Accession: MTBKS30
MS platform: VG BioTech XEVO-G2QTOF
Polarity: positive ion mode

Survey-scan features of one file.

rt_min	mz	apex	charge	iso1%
7.43	131.532	1.2e2	-	-
7.43	91.504	1.6e2	-	-
7.43	128.953	1.4e2	-	-
7.43	153.134	1.2e2	-	-
7.44	223.097	2.4e2	-	-
7.44	112.519	2.2e2	-	-
7.47	142.124	1.6e2	-	-
7.47	309.205	1.4e2	-	-
7.47	163.144	1.3e2	-	-
7.47	190.954	1.2e2	-	-
7.47	245.075	1.2e2	-	-
7.48	130.047	1.5e2	-	-
7.48	261.050	1.8e2	-	-
7.48	158.003	1.7e2	-	-
7.48	224.163	1.7e2	-	-
7.49	425.133	1.7e2	-	-
7.50	128.105	1.7e2	-	-
7.51	149.929	2.0e2	-	-
7.51	387.179	1.8e2	-	-
7.51	213.186	1.5e2	-	-
7.51	432.235	1.3e2	-	-
7.51	223.990	1.8e2	-	-
7.51	190.958	1.4e2	-	-
7.52	188.960	1.7e2	-	-
7.52	281.251	1.2e2	-	-
7.52	94.044	1.8e2	-	-
7.52	171.144	1.8e2	-	-
7.53	197.151	1.1e2	-	-
7.53	110.019	3.1e2	-	-
7.53	169.977	2.2e2	-	-
7.53	130.049	1.6e2	-	-
7.53	91.501	1.2e2	-	-
7.54	186.957	2.0e2	-	-
7.54	186.981	1.8e2	-	-
7.54	171.153	1.1e2	-	-
7.55	102.034	1.4e2	-	-
7.55	163.041	2.5e2	-	-
7.55	90.502	1.8e2	-	-
7.55	163.037	3.2e2	-	-
7.55	316.286	2.1e2	-	-
7.56	128.950	1.3e2	-	-
7.56	153.128	2.2e2	-	-
7.57	223.987	1.6e2	-	-
7.57	139.987	3.1e2	-	-
7.57	142.123	2.0e2	-	-
7.57	449.109	1.8e2	-	-
7.57	295.228	1.7e2	-	-
7.57	149.933	1.4e2	-	-
7.57	253.210	1.2e2	-	-
7.57	185.154	1.1e2	-	-
7.58	316.282	1.3e2	-	-
7.58	171.150	1.1e2	-	-
7.58	130.968	1.4e2	-	-
7.58	199.169	1.1e2	-	-
7.58	156.992	1.5e2	-	-
7.58	153.124	1.4e2	-	-
7.58	111.524	1.3e2	-	-
7.59	111.520	3.5e2	-	-
7.59	147.931	1.7e2	-	-
7.59	141.981	1.3e2	-	-
7.59	163.146	1.3e2	-	-
7.59	295.219	1.3e2	-	-
7.59	251.203	1.3e2	-	-
7.59	195.992	1.3e2	-	-
7.59	188.957	1.7e2	-	-
7.59	148.062	1.4e2	-	-
7.60	269.213	1.2e2	-	-
7.60	190.960	1.2e2	-	-
7.60	94.047	1.5e2	-	-
7.60	182.962	1.2e2	-	-
7.60	167.145	1.4e2	-	-
7.61	110.020	3.5e2	-	-
7.61	142.125	2.0e2	-	-
7.61	90.509	1.7e2	-	-
7.61	186.956	1.4e2	-	-
7.64	158.003	1.7e2	-	-
7.64	195.996	1.6e2	-	-
7.64	102.033	1.6e2	-	-
7.64	94.044	1.3e2	-	-
7.64	112.519	2.2e2	-	-
7.65	126.969	1.3e2	-	-
7.65	186.984	1.3e2	-	-
7.65	199.169	1.2e2	-	-
7.65	91.506	1.2e2	-	-
7.65	111.523	2.4e2	-	-
7.65	188.957	1.8e2	-	-
7.65	153.013	1.2e2	-	-
7.66	149.931	1.8e2	-	-
7.66	269.211	1.5e2	-	-
7.66	113.017	2.1e2	-	-
7.67	142.122	3.0e2	-	-
7.67	139.987	2.7e2	-	-
7.67	190.956	1.3e2	-	-
7.67	112.520	1.7e2	-	-
7.67	199.985	1.2e2	-	-
7.68	128.949	1.8e2	-	-
7.68	171.148	1.7e2	-	-
7.68	94.043	2.0e2	-	-
7.68	131.532	1.7e2	-	-
7.68	169.978	1.6e2	-	-
